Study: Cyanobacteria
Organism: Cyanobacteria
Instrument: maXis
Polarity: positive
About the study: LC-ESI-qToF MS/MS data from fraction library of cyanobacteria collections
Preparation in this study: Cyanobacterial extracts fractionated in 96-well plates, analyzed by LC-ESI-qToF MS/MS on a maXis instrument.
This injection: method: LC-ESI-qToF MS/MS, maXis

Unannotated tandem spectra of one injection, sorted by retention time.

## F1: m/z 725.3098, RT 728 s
'413.124' '16'
'622.194' '18'
'685.218' '17'
'687.229' '23'
'721.374' '24'
'722.208' '17'
'722.387' '28'
'723.274' '21'
'723.347' '100'
'723.451' '16'

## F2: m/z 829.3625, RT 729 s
'616.164' '39'
'640.215' '36'
'664.431' '37'
'729.220' '42'
'825.290' '35'
'825.355' '72'
'826.290' '39'
'827.308' '100'
'827.377' '69'
'827.439' '46'

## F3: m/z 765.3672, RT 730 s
'119.086' '50'
'184.091' '52'
'522.591' '58'
'528.261' '56'
'561.388' '53'
'728.018' '57'
'761.560' '100'
'762.558' '72'
'763.443' '53'
'763.552' '70'

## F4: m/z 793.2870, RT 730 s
'495.293' '20'
'496.292' '9'
'546.333' '2'
'725.516' '100'
'726.520' '53'
'727.519' '15'
'747.491' '5'
'790.572' '2'
'791.569' '3'
'791.650' '4'

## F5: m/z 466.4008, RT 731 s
'105.074' '87'
'177.114' '89'
'203.031' '81'
'218.141' '91'
'251.262' '100'
'416.278' '85'
'416.891' '91'
'417.338' '87'
'463.272' '87'
'463.808' '89'

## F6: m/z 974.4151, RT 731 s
'198.948' '48'
'258.186' '58'
'259.191' '49'
'685.506' '66'
'846.561' '100'
'847.574' '58'
'970.644' '51'
'971.645' '67'
'972.647' '59'
'972.770' '52'

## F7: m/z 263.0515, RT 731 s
'203.068' '11'
'209.116' '8'
'231.095' '9'
'242.864' '8'
'260.243' '12'
'261.014' '8'
'261.133' '100'

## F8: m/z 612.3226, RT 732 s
'167.056' '50'
'284.298' '51'
'316.189' '53'
'546.480' '79'
'547.285' '100'
'597.439' '54'
'608.659' '67'
'609.103' '67'
'609.669' '58'
'610.655' '70'

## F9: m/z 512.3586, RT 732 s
'242.248' '52'
'252.269' '38'
'264.269' '57'
'270.277' '74'
'494.492' '90'
'495.496' '65'
'509.550' '100'
'509.583' '66'
'510.552' '40'
'510.586' '40'

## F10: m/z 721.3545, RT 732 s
'331.282' '23'
'413.246' '27'
'469.281' '27'
'717.526' '20'
'718.529' '21'
'718.597' '100'
'718.806' '39'
'719.517' '24'
'719.602' '85'
'719.819' '39'

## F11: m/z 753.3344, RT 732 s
'134.096' '18'
'331.237' '20'
'332.233' '16'
'340.277' '17'
'749.452' '39'
'750.456' '41'
'750.616' '14'
'751.409' '16'
'751.529' '100'
'751.612' '14'

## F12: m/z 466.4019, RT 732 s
'226.965' '50'
'247.174' '50'
'297.329' '45'
'335.098' '51'
'365.270' '66'
'463.305' '47'
'463.367' '45'
'463.819' '50'
'464.376' '100'
'464.518' '99'

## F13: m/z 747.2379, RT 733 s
'534.262' '35'
'535.263' '45'
'548.277' '60'
'612.495' '47'
'709.378' '31'
'719.446' '100'
'720.450' '44'
'743.505' '50'
'744.538' '42'
'745.537' '29'

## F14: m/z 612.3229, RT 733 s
'131.088' '62'
'284.325' '59'
'293.160' '59'
'294.173' '72'
'313.277' '100'
'344.304' '62'
'568.496' '64'
'609.464' '94'
'609.759' '64'
'610.453' '94'

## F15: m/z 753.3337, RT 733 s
'534.265' '6'
'536.255' '5'
'710.391' '5'
'721.442' '5'
'749.454' '53'
'750.457' '17'
'750.665' '6'
'751.075' '5'
'751.453' '9'
'751.532' '100'

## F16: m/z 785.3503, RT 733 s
'135.116' '34'
'263.119' '30'
'287.154' '31'
'316.292' '44'
'428.430' '31'
'718.591' '39'
'782.638' '69'
'783.448' '35'
'783.541' '32'
'783.601' '100'

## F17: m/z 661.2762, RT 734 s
'225.076' '41'
'308.012' '28'
'437.217' '63'
'549.345' '69'
'550.332' '38'
'601.449' '36'
'658.431' '37'
'658.570' '100'
'659.352' '39'
'659.509' '72'

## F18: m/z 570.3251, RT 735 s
'265.192' '80'
'530.365' '77'
'531.347' '71'
'532.325' '100'
'549.329' '88'
'550.337' '92'
'567.158' '95'
'567.226' '75'
'568.359' '80'
'568.447' '71'

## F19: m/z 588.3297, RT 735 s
'266.067' '23'
'283.204' '21'
'466.390' '21'
'487.797' '21'
'543.662' '22'
'550.125' '25'
'554.319' '21'
'568.340' '26'
'586.296' '100'
'586.357' '73'

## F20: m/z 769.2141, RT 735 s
'154.086' '14'
'226.884' '25'
'263.041' '15'
'473.164' '18'
'765.263' '13'
'765.355' '22'
'766.362' '20'
'766.419' '23'
'767.265' '19'
'767.362' '100'

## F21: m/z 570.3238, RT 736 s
'90.957' '32'
'226.879' '48'
'240.199' '31'
'362.830' '29'
'484.327' '30'
'528.593' '29'
'549.337' '100'
'549.416' '41'
'567.312' '34'
'568.310' '32'

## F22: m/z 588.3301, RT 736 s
'175.102' '60'
'191.019' '50'
'282.201' '52'
'300.097' '46'
'396.713' '51'
'525.281' '49'
'550.354' '59'
'572.322' '68'
'586.293' '63'
'586.360' '100'

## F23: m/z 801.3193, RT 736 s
'226.883' '17'
'357.234' '14'
'497.149' '17'
'510.300' '15'
'797.299' '30'
'797.401' '14'
'798.294' '36'
'799.279' '100'
'799.409' '16'
'799.476' '16'

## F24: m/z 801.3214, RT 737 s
'226.952' '14'
'430.916' '10'
'497.310' '27'
'543.304' '14'
'797.663' '15'
'798.545' '20'
'798.612' '18'
'799.449' '13'
'799.529' '100'
'799.664' '16'

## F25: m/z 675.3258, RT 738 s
'211.057' '64'
'295.152' '58'
'322.165' '55'
'363.307' '80'
'433.294' '81'
'435.304' '54'
'504.371' '55'
'607.392' '61'
'672.505' '64'
'673.562' '100'

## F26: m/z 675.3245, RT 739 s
'295.161' '77'
'434.298' '75'
'449.356' '70'
'503.379' '71'
'532.392' '62'
'608.398' '97'
'672.563' '83'
'673.121' '61'
'673.471' '94'
'673.589' '100'

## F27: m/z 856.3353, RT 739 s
'472.486' '31'
'473.487' '48'
'500.513' '52'
'725.511' '31'
'726.512' '34'
'754.478' '49'
'756.468' '42'
'853.558' '42'
'853.662' '51'
'854.571' '100'

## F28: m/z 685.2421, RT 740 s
'211.205' '26'
'313.274' '64'
'314.277' '35'
'341.265' '49'
'355.248' '44'
'665.462' '26'
'667.502' '42'
'681.570' '30'
'683.435' '100'
'683.573' '28'

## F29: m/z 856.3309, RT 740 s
'213.965' '16'
'472.487' '23'
'725.514' '100'
'726.514' '19'
'754.473' '32'
'756.464' '36'
'784.512' '24'
'853.574' '22'
'853.676' '15'
'854.561' '18'

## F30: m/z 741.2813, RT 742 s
'360.903' '48'
'430.349' '41'
'549.450' '44'
'611.345' '44'
'698.498' '57'
'724.478' '60'
'737.585' '54'
'738.558' '69'
'738.608' '83'
'739.607' '100'

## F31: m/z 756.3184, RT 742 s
'251.123' '46'
'566.309' '45'
'685.430' '90'
'686.436' '53'
'687.455' '62'
'752.545' '53'
'753.549' '100'
'754.525' '43'
'754.571' '77'
'754.703' '46'

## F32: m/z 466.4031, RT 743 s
'343.292' '60'
'385.204' '62'
'400.468' '71'
'409.486' '68'
'430.938' '74'
'450.468' '72'
'463.240' '70'
'463.300' '100'
'463.790' '92'
'464.391' '63'

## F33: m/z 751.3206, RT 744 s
'214.973' '22'
'628.470' '15'
'685.437' '100'
'686.434' '26'
'709.382' '38'
'710.389' '19'
'711.372' '22'
'747.437' '35'
'748.463' '48'
'749.501' '45'

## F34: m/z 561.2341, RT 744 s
'142.940' '42'
'146.100' '21'
'270.988' '20'
'426.216' '23'
'465.354' '23'
'558.487' '100'
'559.310' '35'
'559.390' '66'
'559.492' '67'
'559.566' '27'

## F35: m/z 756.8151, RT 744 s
'201.173' '12'
'653.492' '25'
'685.437' '32'
'686.436' '32'
'751.549' '12'
'752.531' '63'
'753.433' '17'
'753.544' '100'
'754.443' '15'
'754.548' '48'

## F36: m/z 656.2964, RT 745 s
'377.229' '15'
'588.497' '100'
'589.498' '39'
'590.497' '9'
'590.535' '10'
'591.512' '7'
'610.484' '10'
'653.508' '8'
'653.654' '10'
'654.434' '15'

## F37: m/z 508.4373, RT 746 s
'200.949' '65'
'236.234' '100'
'264.269' '93'
'266.290' '90'
'371.159' '82'
'439.149' '85'
'441.296' '97'
'492.471' '82'
'503.851' '68'
'506.476' '65'

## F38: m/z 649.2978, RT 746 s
'142.937' '41'
'204.113' '40'
'226.952' '33'
'282.312' '37'
'468.358' '100'
'469.364' '42'
'519.361' '34'
'578.516' '34'
'646.548' '44'
'647.443' '88'

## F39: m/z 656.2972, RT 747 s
'162.099' '9'
'491.337' '10'
'587.494' '12'
'588.496' '100'
'589.498' '49'
'590.060' '9'
'590.507' '9'
'610.476' '14'
'638.495' '10'
'652.491' '9'

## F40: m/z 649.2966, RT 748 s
'147.046' '18'
'204.113' '33'
'468.356' '100'
'469.359' '28'
'578.513' '57'
'579.509' '43'
'580.520' '19'
'645.514' '21'
'646.523' '27'
'647.443' '57'

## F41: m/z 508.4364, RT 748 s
'254.280' '55'
'256.259' '100'
'284.294' '86'
'285.340' '61'
'371.179' '98'
'408.857' '60'
'492.478' '61'
'493.535' '60'
'506.212' '59'
'506.559' '84'

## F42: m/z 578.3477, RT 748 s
'131.085' '52'
'165.097' '57'
'209.110' '61'
'250.188' '62'
'310.351' '58'
'492.547' '60'
'512.509' '56'
'545.543' '100'
'575.343' '65'
'576.492' '80'

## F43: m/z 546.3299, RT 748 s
'203.040' '63'
'245.164' '62'
'257.160' '54'
'292.273' '65'
'352.305' '54'
'492.547' '56'
'516.484' '65'
'544.386' '80'
'544.465' '100'
'544.524' '56'

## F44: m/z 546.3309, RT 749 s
'261.113' '57'
'288.174' '52'
'344.013' '56'
'413.241' '62'
'461.405' '51'
'543.280' '52'
'543.435' '75'
'543.837' '58'
'544.338' '57'
'544.564' '100'

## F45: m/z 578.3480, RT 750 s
'226.950' '100'
'256.260' '62'
'492.550' '64'
'524.543' '95'
'536.568' '75'
'558.495' '67'
'560.500' '81'
'562.541' '66'
'576.392' '98'
'576.501' '77'

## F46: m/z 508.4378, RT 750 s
'204.084' '22'
'254.286' '25'
'256.264' '23'
'265.273' '36'
'284.291' '36'
'296.300' '24'
'320.308' '25'
'488.464' '24'
'492.465' '31'
'494.488' '100'

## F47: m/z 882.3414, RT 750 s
'215.959' '75'
'498.517' '59'
'500.510' '70'
'754.471' '54'
'782.492' '70'
'796.500' '72'
'810.599' '86'
'822.529' '63'
'824.556' '64'
'880.580' '100'

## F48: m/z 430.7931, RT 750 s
'69.066' '10'
'158.963' '23'
'188.791' '8'
'226.953' '100'
'227.957' '10'
'239.113' '9'
'386.425' '9'
'394.115' '9'
'428.313' '11'
'429.161' '24'

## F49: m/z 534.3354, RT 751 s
'199.005' '3'
'262.179' '11'
'263.184' '4'
'284.215' '6'
'329.105' '3'
'518.348' '14'
'519.353' '6'
'531.236' '6'
'532.319' '21'
'534.335' '100'

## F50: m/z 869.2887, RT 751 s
'226.886' '19'
'497.171' '19'
'545.155' '11'
'801.320' '100'
'802.325' '86'
'803.325' '18'
'824.296' '11'
'866.348' '25'
'866.439' '9'
'867.361' '19'
